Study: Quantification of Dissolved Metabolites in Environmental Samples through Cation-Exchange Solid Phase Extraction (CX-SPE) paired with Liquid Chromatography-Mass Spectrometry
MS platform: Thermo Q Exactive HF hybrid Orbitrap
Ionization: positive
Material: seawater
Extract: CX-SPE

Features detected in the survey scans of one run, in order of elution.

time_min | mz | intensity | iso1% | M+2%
10.59 | 406.204 | 3.4e4 | - | -
10.59 | 121.029 | 1.8e4 | - | -
10.59 | 135.044 | 1.6e4 | - | -
10.62 | 84.058 | 1.9e4 | - | -
10.62 | 335.158 | 1.6e4 | - | -
10.62 | 98.985 | 1.4e4 | - | -
10.64 | 176.128 | 2.5e4 | - | -
10.64 | 492.324 | 2.4e4 | - | -
10.64 | 103.956 | 1.8e4 | - | -
10.64 | 399.347 | 1.7e4 | - | -
10.65 | 505.121 | 2.6e4 | - | -
10.65 | 421.200 | 1.9e4 | - | -
10.65 | 368.601 | 1.4e4 | - | -
10.67 | 351.991 | 2.5e4 | - | -
10.67 | 61.042 | 2.2e4 | - | -
10.67 | 224.100 | 1.9e4 | - | -
10.67 | 678.996 | 1.9e4 | - | -
10.67 | 217.107 | 1.4e4 | - | -
10.68 | 172.108 | 2.4e4 | - | -
10.68 | 179.056 | 2.0e4 | - | -
10.68 | 209.154 | 1.7e4 | - | -
10.68 | 111.075 | 1.5e4 | - | -
10.70 | 193.109 | 2.9e4 | - | -
10.70 | 197.104 | 2.4e4 | - | -
10.70 | 188.092 | 1.9e4 | - | -
10.70 | 218.103 | 1.8e4 | - | -
10.70 | 302.306 | 1.7e4 | - | -
10.70 | 162.113 | 1.5e4 | - | -
10.70 | 154.087 | 1.4e4 | - | -
10.72 | 288.290 | 3.0e4 | - | -
10.72 | 193.134 | 2.3e4 | - | -
10.72 | 240.919 | 2.1e4 | - | -
10.72 | 210.077 | 1.9e4 | - | -
10.72 | 340.042 | 1.9e4 | - | -
10.72 | 129.139 | 1.8e4 | - | -
10.72 | 188.128 | 1.6e4 | - | -
10.72 | 164.107 | 1.4e4 | - | -
10.73 | 447.692 | 6.6e4 | 30 | -
10.73 | 189.124 | 4.0e4 | - | -
10.73 | 587.248 | 2.1e4 | - | -
